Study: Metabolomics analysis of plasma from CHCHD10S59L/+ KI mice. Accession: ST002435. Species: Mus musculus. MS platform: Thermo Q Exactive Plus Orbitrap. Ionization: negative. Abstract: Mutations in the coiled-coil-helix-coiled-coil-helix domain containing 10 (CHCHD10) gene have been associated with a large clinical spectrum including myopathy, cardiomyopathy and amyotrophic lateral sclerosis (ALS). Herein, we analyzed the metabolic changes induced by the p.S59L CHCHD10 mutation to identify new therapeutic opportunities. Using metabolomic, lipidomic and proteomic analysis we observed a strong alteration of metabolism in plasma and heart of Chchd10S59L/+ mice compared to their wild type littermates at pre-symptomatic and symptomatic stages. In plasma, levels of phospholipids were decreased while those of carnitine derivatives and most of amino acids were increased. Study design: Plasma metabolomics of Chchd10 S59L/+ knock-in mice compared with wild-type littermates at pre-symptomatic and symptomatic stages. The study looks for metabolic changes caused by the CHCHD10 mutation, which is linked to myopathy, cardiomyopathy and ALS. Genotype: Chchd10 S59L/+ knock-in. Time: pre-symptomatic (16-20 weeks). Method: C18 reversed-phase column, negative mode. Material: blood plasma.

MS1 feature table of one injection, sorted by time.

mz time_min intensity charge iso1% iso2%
114.933 2.48 5.6e5 - - -
145.050 2.49 3.5e5 - - -
68.994 2.49 7.0e5 - - -
96.985 2.49 2.2e5 - - -
293.144 2.52 2.8e5 - - -
119.034 2.53 3.7e5 - - -
96.934 2.53 2.2e5 - - -
390.108 2.53 9.1e5 - - -
443.020 2.53 2.8e5 1 22 -
202.108 2.53 6.7e5 - - -
79.956 2.54 1.9e5 - - -
260.024 2.54 2.9e5 1 14 -
99.924 2.55 5.0e5 - - -
159.029 2.55 3.8e5 - - -
259.817 2.55 2.8e5 - - -
114.933 2.55 5.9e5 - - -
226.918 2.55 2.7e5 - - -
75.007 2.56 9.7e5 - - -
273.073 2.56 3.7e5 - - -
118.926 2.56 3.2e5 - - -
96.983 2.57 1.9e5 - - -
227.067 2.57 6.2e5 1 12 -
118.926 2.57 2.7e5 - - -
96.984 2.60 1.9e5 - - -
61.987 2.62 2.8e5 - - -
118.926 2.63 2.8e5 - - -
159.029 2.64 2.0e5 - - -
96.949 2.66 3.7e5 - - -
99.925 2.67 4.3e5 - - -
118.926 2.69 3.1e5 - - -
115.039 2.74 2.3e5 - - -
103.039 2.76 6.6e5 - - -
61.987 2.76 2.8e5 - - -
99.925 2.80 4.3e5 - - -
180.033 2.81 2.2e5 - - -
173.008 2.82 7.8e5 - - -
118.926 2.82 2.7e5 - - -
147.065 2.82 2.7e5 - - -
209.834 2.84 2.7e5 - - -
129.018 2.85 4.1e5 - - -
99.924 2.85 4.0e5 - - -
61.987 2.85 2.4e5 - - -
207.077 2.85 1.7e5 - - -
99.924 2.86 4.0e5 - - -
118.926 2.86 2.9e5 - - -
118.926 2.90 3.0e5 - - -
219.845 2.90 1.7e5 - - -
188.002 2.92 2.8e5 1 7 -
96.949 2.92 2.3e5 - - -
118.926 2.93 3.2e5 - - -
275.958 2.94 4.0e5 - - -
281.914 2.94 2.3e5 - - -
293.874 2.94 2.1e5 - - -
247.963 2.94 1.7e5 - - -
255.900 2.94 1.7e5 - - -
103.039 2.94 5.0e5 - - -
87.044 2.94 3.1e5 1 5 -
291.877 2.94 2.3e5 - - -
119.034 2.95 3.3e5 - - -
118.926 2.95 2.7e5 - - -
61.987 2.95 2.5e5 - - -
99.925 3.01 4.5e5 - - -
118.926 3.02 2.9e5 - - -
160.061 3.04 2.1e5 - - -
103.039 3.05 4.4e5 - - -
61.987 3.05 2.4e5 - - -
118.926 3.05 2.8e5 - - -
118.926 3.09 2.7e5 - - -
118.926 3.12 2.4e5 - - -
61.987 3.14 2.6e5 - - -
118.926 3.16 2.6e5 - - -
236.930 3.18 1.9e5 - - -
118.926 3.20 2.7e5 - - -
161.849 3.21 1.7e5 - - -
217.865 3.22 3.5e5 - - -
118.926 3.24 2.7e5 - - -
119.034 3.25 3.3e5 - - -
118.926 3.29 2.5e5 - - -
117.055 3.29 1.7e5 - - -
159.859 3.33 2.5e5 - - -
118.926 3.34 2.7e5 - - -
61.987 3.35 2.5e5 - - -
99.925 3.35 5.7e5 - - -
360.957 3.36 2.0e5 - - -
355.000 3.37 2.7e5 - - -
290.934 3.37 1.7e5 - - -
308.995 3.38 1.1e6 - - -
428.068 3.38 5.7e5 1 24 -
299.936 3.38 5.2e5 1 13 65
324.914 3.38 4.2e5 1 12 95
136.891 3.38 3.2e5 - - -
418.040 3.38 2.1e5 1 23 -
353.021 3.38 1.7e5 - - -
342.992 3.38 1.7e5 - - -
370.128 3.38 2.7e5 1 16 -
298.966 3.38 2.0e5 - - -
232.059 3.39 7.7e5 1 13 -
147.044 3.39 4.9e5 1 10 -
297.939 3.39 4.5e5 - - -
474.074 3.39 4.3e5 1 22 -
